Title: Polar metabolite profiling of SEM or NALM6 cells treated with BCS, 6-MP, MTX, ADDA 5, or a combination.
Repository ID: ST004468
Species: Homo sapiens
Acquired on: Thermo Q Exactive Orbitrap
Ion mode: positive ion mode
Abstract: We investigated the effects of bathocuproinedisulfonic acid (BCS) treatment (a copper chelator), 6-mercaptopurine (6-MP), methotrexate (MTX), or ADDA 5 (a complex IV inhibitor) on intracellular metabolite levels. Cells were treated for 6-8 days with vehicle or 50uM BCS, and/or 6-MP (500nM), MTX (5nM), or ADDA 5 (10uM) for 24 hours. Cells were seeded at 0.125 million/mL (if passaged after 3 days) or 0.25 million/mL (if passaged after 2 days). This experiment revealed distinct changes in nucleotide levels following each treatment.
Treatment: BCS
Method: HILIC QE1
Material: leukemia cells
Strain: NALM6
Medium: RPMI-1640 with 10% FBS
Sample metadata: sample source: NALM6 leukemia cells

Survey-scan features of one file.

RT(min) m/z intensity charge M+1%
2.96 268.117 1.8e5 - -
2.96 124.039 1.8e5 - -
2.96 436.080 1.7e5 - -
2.96 386.162 1.7e5 - -
2.96 215.074 1.6e5 - -
2.96 252.097 1.3e5 - -
2.99 167.092 5.0e5 - -
2.99 152.081 4.3e5 - -
2.99 200.055 3.1e5 - -
2.99 203.081 2.4e5 - -
2.99 126.066 1.9e5 - -
2.99 184.096 1.5e5 - -
2.99 421.334 1.4e5 - -
3.02 178.108 3.0e5 - -
3.02 154.061 2.0e5 - -
3.04 157.035 4.5e5 - -
3.04 120.047 3.9e5 - -
3.04 306.263 2.3e5 - -
3.07 246.060 7.5e5 - -
3.07 257.090 6.4e5 - -
3.07 253.081 4.9e5 - -
3.07 80.020 4.9e5 - -
3.07 471.035 4.0e5 - -
3.07 228.086 2.8e5 - -
3.07 685.019 2.4e5 - -
3.07 244.081 2.4e5 - -
3.07 246.097 2.3e5 - -
3.07 255.108 2.2e5 - -
3.07 492.107 2.1e5 - -
3.07 254.084 2.0e5 - -
3.07 324.118 1.9e5 - -
3.07 102.091 1.8e5 - -
3.07 326.134 1.7e5 - -
3.07 221.055 1.6e5 - -
3.07 309.126 1.6e5 - -
3.10 478.953 7.7e5 - -
3.10 460.041 5.7e5 - -
3.10 846.904 5.6e5 1 37
3.10 216.086 5.4e5 - -
3.10 445.945 4.4e5 - -
3.10 184.084 4.1e5 - -
3.10 449.968 4.0e5 - -
3.10 133.076 4.0e5 - -
3.10 184.108 3.6e5 - -
3.10 121.039 3.5e5 - -
3.10 268.092 3.3e5 - -
3.10 369.092 3.1e5 - -
3.10 202.180 3.0e5 - -
3.10 240.086 3.0e5 - -
3.10 284.124 2.9e5 - -
3.10 383.073 2.6e5 - -
3.10 196.119 2.6e5 - -
3.10 128.070 2.4e5 - -
3.10 290.086 2.4e5 - -
3.10 419.112 2.3e5 - -
3.10 192.086 2.3e5 - -
3.10 159.157 2.1e5 - -
3.10 200.091 2.0e5 - -
3.10 357.128 2.0e5 - -
3.10 274.092 1.7e5 - -
3.10 181.060 1.7e5 - -
3.10 472.027 1.6e5 - -
3.10 354.129 1.5e5 - -
3.10 307.092 1.5e5 - -
3.10 84.044 1.5e5 - -
3.12 102.055 8.6e5 - -
3.12 82.052 7.9e5 - -
3.12 293.076 2.6e5 - -
3.12 124.077 2.3e5 - -
3.12 257.186 1.8e5 - -
3.12 147.076 1.6e5 - -
3.15 257.058 4.3e5 - -
3.15 150.055 3.5e5 - -
3.15 356.108 2.3e5 - -
3.15 298.103 1.7e5 - -
3.15 187.071 1.3e5 - -
3.18 124.095 4.1e5 - -
3.18 125.093 2.7e5 - -
3.18 131.085 1.1e5 - -
3.20 193.077 7.4e5 - -
3.20 403.118 3.5e5 - -
3.20 185.076 3.4e5 - -
3.20 256.129 2.5e5 - -
3.20 91.724 1.5e5 - -
3.20 169.085 1.2e5 - -
3.23 185.081 8.0e5 - -
3.23 211.088 6.4e5 - -
3.23 119.060 4.9e5 - -
3.23 185.160 4.6e5 - -
3.23 207.073 3.9e5 - -
3.23 245.095 2.4e5 - -
3.23 209.055 2.4e5 - -
3.23 260.084 2.1e5 - -
3.23 286.139 2.0e5 - -
3.23 167.088 2.0e5 - -
3.23 138.078 1.5e5 - -
3.23 211.053 1.4e5 - -
3.23 311.170 1.3e5 - -
3.26 215.066 8.6e5 - -
3.26 169.060 6.6e5 - -
3.26 289.065 6.0e5 - -
3.26 329.097 5.8e5 - -
3.26 154.073 4.6e5 - -
3.26 229.118 3.8e5 - -
3.26 396.198 3.2e5 - -
3.26 263.069 3.1e5 - -
3.26 242.113 2.9e5 - -
3.26 267.083 2.9e5 - -
3.26 167.094 2.6e5 - -
3.26 303.070 2.5e5 - -
3.26 146.117 2.0e5 - -
3.26 381.171 2.0e5 - -
3.26 316.041 2.0e5 - -
3.26 118.065 1.9e5 - -
3.26 191.100 1.8e5 - -
3.26 210.092 1.7e5 - -
3.26 434.101 1.7e5 - -
3.26 288.069 1.6e5 - -
3.26 251.185 1.5e5 - -
3.26 148.060 1.5e5 - -
3.26 147.091 1.3e5 - -
3.28 185.078 3.4e5 - -
3.28 135.080 1.7e5 - -
3.31 99.074 4.2e5 - -
3.31 161.082 1.5e5 - -
3.31 149.067 1.4e5 - -
3.34 126.055 7.4e5 - -
3.34 140.070 7.4e5 - -
3.34 185.105 5.1e5 - -
3.34 200.102 3.7e5 - -
3.34 170.092 2.3e5 - -
3.34 843.945 1.6e5 - -
3.34 185.110 1.4e5 - -
3.36 144.065 8.4e5 - -
3.36 152.070 7.9e5 - -
3.36 290.086 5.1e5 - -
3.36 266.065 3.6e5 - -
3.36 357.092 2.6e5 - -
3.36 172.079 2.3e5 - -
3.36 134.060 2.1e5 - -
3.36 594.040 1.8e5 - -
3.36 168.089 1.5e5 - -
3.36 842.950 1.5e5 - -
3.36 282.132 1.0e5 - -
3.36 317.097 1.0e5 - -
3.39 124.123 4.4e5 - -
3.39 166.108 2.5e5 - -
3.39 115.050 1.8e5 - -
3.41 216.100 1.9e5 - -
3.44 136.087 9.1e5 - -
3.44 115.039 8.6e5 - -
3.44 184.060 7.9e5 - -
3.44 257.090 7.0e5 - -
3.44 446.010 4.5e5 - -
3.44 171.084 4.1e5 - -
3.44 202.107 3.2e5 - -
3.44 362.157 2.8e5 - -
3.44 337.048 2.6e5 - -
3.44 227.048 2.6e5 - -
3.44 412.936 2.4e5 - -
3.44 89.996 1.0e5 - -
3.47 380.167 7.4e5 - -
3.47 114.068 6.9e5 - -
3.47 258.073 6.7e5 - -
3.47 156.076 5.4e5 - -
3.47 299.123 4.9e5 - -
3.47 188.091 2.8e5 - -
3.47 228.232 1.4e5 - -
3.47 874.922 1.3e5 - -
3.47 174.127 1.1e5 - -
3.47 267.060 1.0e5 - -
3.49 153.065 8.1e5 - -
3.49 113.066 5.4e5 - -
3.49 139.074 3.5e5 - -
3.49 163.097 3.1e5 - -
3.49 97.076 2.9e5 - -
3.49 215.098 2.9e5 - -
3.49 113.076 2.8e5 - -
3.49 257.094 2.6e5 - -
3.49 215.091 2.5e5 - -
3.49 350.157 2.2e5 - -
3.49 540.037 2.1e5 - -
3.49 309.126 1.7e5 - -
3.49 117.102 1.7e5 - -
3.49 342.101 1.7e5 - -
3.49 706.537 1.6e5 - -
3.49 234.148 1.5e5 - -
3.49 338.157 1.4e5 - -
3.49 244.088 1.3e5 - -
3.49 279.097 1.1e5 - -
3.52 113.075 4.3e5 - -
3.52 841.948 4.2e5 - -
3.52 150.112 2.7e5 - -
3.52 252.107 1.7e5 - -
3.52 326.134 1.2e5 - -
3.55 332.331 8.6e5 1 26
3.55 131.034 6.2e5 - -
3.55 72.068 4.2e5 - -
3.55 342.027 3.8e5 - -
3.55 491.983 2.6e5 - -
3.55 259.128 2.6e5 - -
3.55 252.097 1.9e5 - -
3.55 413.983 1.8e5 - -
3.55 169.068 1.3e5 - -
3.55 210.087 1.0e5 - -
3.57 124.093 6.1e5 - -
3.57 324.017 3.4e5 - -
3.57 270.096 3.4e5 - -
3.57 147.055 1.3e5 - -
3.60 285.053 7.7e5 - -
3.60 233.113 3.3e5 - -
3.60 359.054 1.7e5 - -
3.60 199.983 1.7e5 - -
3.60 282.115 1.4e5 - -
3.60 349.978 1.2e5 - -
3.60 150.127 1.2e5 - -
3.60 326.106 9.5e4 - -
3.60 75.100 9.3e4 - -
3.63 241.154 6.2e5 - -
3.63 229.154 2.2e5 - -
3.63 113.023 1.4e5 - -
3.65 284.069 6.3e5 - -
3.68 140.034 5.5e5 - -
3.68 173.063 2.6e5 - -
3.68 628.994 1.1e5 - -
3.71 154.050 4.1e5 - -
3.71 124.050 3.3e5 - -
3.71 124.094 2.9e5 - -
3.71 124.096 1.9e5 - -
3.73 124.082 8.1e5 - -
3.76 139.050 8.9e5 - -
3.76 184.071 7.7e5 - -
3.76 215.074 1.9e5 - -
3.76 190.071 1.8e5 - -
3.76 191.066 1.6e5 - -
3.76 200.103 1.5e5 - -
3.76 159.157 1.4e5 - -
3.76 211.053 1.3e5 - -
3.76 124.039 1.3e5 - -
3.76 747.571 1.3e5 - -
3.76 150.026 1.2e5 - -
3.76 239.175 1.2e5 - -
3.76 196.006 1.1e5 - -
3.76 223.071 8.9e4 - -
3.79 315.118 8.4e5 1 19
3.79 111.081 6.4e5 - -
3.79 217.081 5.8e5 - -
3.79 155.045 5.3e5 - -
3.79 114.055 4.4e5 - -
3.79 86.060 4.1e5 - -
3.79 199.071 4.1e5 - -
3.79 103.054 3.9e5 - -
3.79 385.069 3.7e5 - -
3.79 281.099 3.7e5 - -
3.79 286.091 3.5e5 - -
3.79 146.081 3.3e5 - -
3.79 237.086 3.2e5 - -
3.79 254.107 2.8e5 - -
3.79 303.070 2.6e5 - -
3.79 279.158 2.6e5 - -
3.79 230.065 2.5e5 - -
3.79 149.059 2.1e5 - -
3.79 173.055 1.6e5 - -
3.79 167.045 1.6e5 - -
3.79 221.092 1.3e5 - -
3.79 370.124 1.2e5 - -
3.81 128.101 7.2e5 - -
3.81 287.123 6.7e5 - -
3.81 118.065 4.6e5 - -
3.81 152.107 2.2e5 - -
3.81 158.096 2.1e5 - -
3.81 414.034 2.1e5 - -
3.81 238.089 1.7e5 - -
3.81 720.587 1.5e5 - -
3.81 182.092 1.4e5 - -
3.81 326.145 1.4e5 - -
3.81 180.076 1.3e5 - -
3.81 421.335 1.2e5 - -
3.81 242.113 1.1e5 - -
3.84 137.059 4.4e5 - -
3.84 164.082 1.7e5 - -
3.84 311.087 1.6e5 - -
3.84 294.054 1.5e5 - -
3.84 257.039 1.4e5 - -
3.84 369.002 1.3e5 - -
3.84 184.108 1.3e5 - -
3.84 119.035 1.2e5 - -
3.84 431.075 9.2e4 - -
3.86 146.117 2.4e5 - -
3.86 136.056 1.5e5 - -
3.89 187.071 3.6e5 - -
3.89 169.068 1.6e5 - -
3.89 158.090 1.3e5 - -
3.92 146.044 2.9e5 - -
3.92 120.044 1.9e5 - -
3.92 200.183 1.0e5 - -
3.94 124.082 5.9e5 - -
3.94 127.039 1.2e5 - -
3.94 196.119 9.3e4 - -
3.97 114.066 8.3e5 - -
3.97 290.240 1.1e5 - -
4.00 198.076 8.1e5 - -
4.00 162.055 5.1e5 - -
4.00 162.076 3.5e5 - -
4.02 291.118 5.6e5 - -
4.02 380.984 3.9e5 - -
4.02 178.108 1.1e5 - -
4.02 433.331 8.4e4 - -
4.05 365.997 2.6e5 - -
4.05 424.026 2.1e5 - -
4.05 398.011 1.9e5 - -
4.05 581.009 1.9e5 - -
4.05 430.000 1.5e5 - -
4.05 257.022 1.2e5 - -
4.05 287.033 9.5e4 - -
4.08 273.119 5.0e5 - -
4.08 259.092 2.6e5 - -
4.08 406.015 2.6e5 - -
4.08 187.107 1.9e5 - -
4.08 181.990 1.7e5 - -
4.08 201.050 1.5e5 - -
4.08 396.085 9.2e4 - -
4.08 282.054 9.1e4 - -
4.08 298.111 7.8e4 - -
4.10 165.066 7.3e5 - -
4.10 254.124 6.8e5 - -
4.10 243.061 6.4e5 - -
4.10 124.082 6.4e5 - -
4.10 455.032 4.0e5 - -
4.10 190.049 2.1e5 - -
4.10 203.055 1.6e5 - -
4.10 125.092 1.3e5 - -
4.10 813.617 9.4e4 - -
4.10 309.065 9.3e4 - -
4.10 396.998 9.1e4 - -
4.13 351.010 3.7e5 - -
4.13 253.116 1.7e5 - -
4.13 153.042 1.4e5 - -
4.13 200.001 1.4e5 - -
4.13 396.979 1.3e5 - -
4.13 148.087 1.0e5 - -
4.13 200.091 9.5e4 - -
4.16 184.006 2.6e5 - -
4.16 201.083 1.5e5 - -
4.16 113.034 1.2e5 - -
4.16 418.007 1.1e5 - -
4.18 166.050 6.2e5 - -
4.18 123.055 5.4e5 - -
4.18 379.976 5.3e5 - -
4.18 812.977 4.3e5 - -
4.18 185.055 3.3e5 - -
4.18 612.999 2.2e5 - -
4.18 89.997 2.0e5 - -
4.18 413.968 1.7e5 - -
4.18 150.127 1.5e5 - -
4.18 135.080 1.2e5 - -
4.18 131.085 9.9e4 - -
4.18 158.081 9.6e4 - -
4.18 348.994 8.8e4 - -
4.21 74.060 8.9e5 - -
4.21 271.038 6.2e5 - -
4.21 367.005 3.9e5 - -
4.21 377.984 3.1e5 - -
4.21 273.108 2.5e5 - -
4.21 108.044 2.3e5 - -
4.21 352.017 1.9e5 - -
4.21 317.097 1.7e5 - -
4.21 382.999 1.7e5 - -
4.21 294.054 1.6e5 - -
4.21 257.039 1.6e5 - -
4.21 610.983 1.4e5 - -
4.21 228.232 1.4e5 - -
4.21 628.994 1.3e5 - -
4.21 314.134 1.3e5 - -
4.21 371.000 1.3e5 - -
4.21 442.037 1.2e5 - -
4.21 258.060 1.1e5 - -
4.21 198.185 1.1e5 - -
4.21 769.591 1.0e5 - -
4.21 796.619 1.0e5 - -
4.21 102.091 1.0e5 - -
4.21 256.081 9.9e4 - -
4.24 244.081 4.6e5 - -
4.24 349.978 1.4e5 - -
4.24 417.996 1.1e5 - -
4.26 528.073 1.9e5 - -
4.26 112.087 1.1e5 - -
4.29 202.094 3.2e5 - -
4.29 243.023 2.5e5 - -
4.29 362.973 2.2e5 - -
4.29 452.021 1.8e5 - -
4.29 136.112 1.5e5 - -
4.29 401.985 1.4e5 - -
4.29 484.253 1.2e5 - -
4.29 414.043 1.2e5 - -
4.29 139.086 1.2e5 - -
4.29 85.076 1.2e5 - -
4.29 199.144 1.0e5 - -
4.29 147.091 1.0e5 - -
4.29 276.107 8.0e4 - -
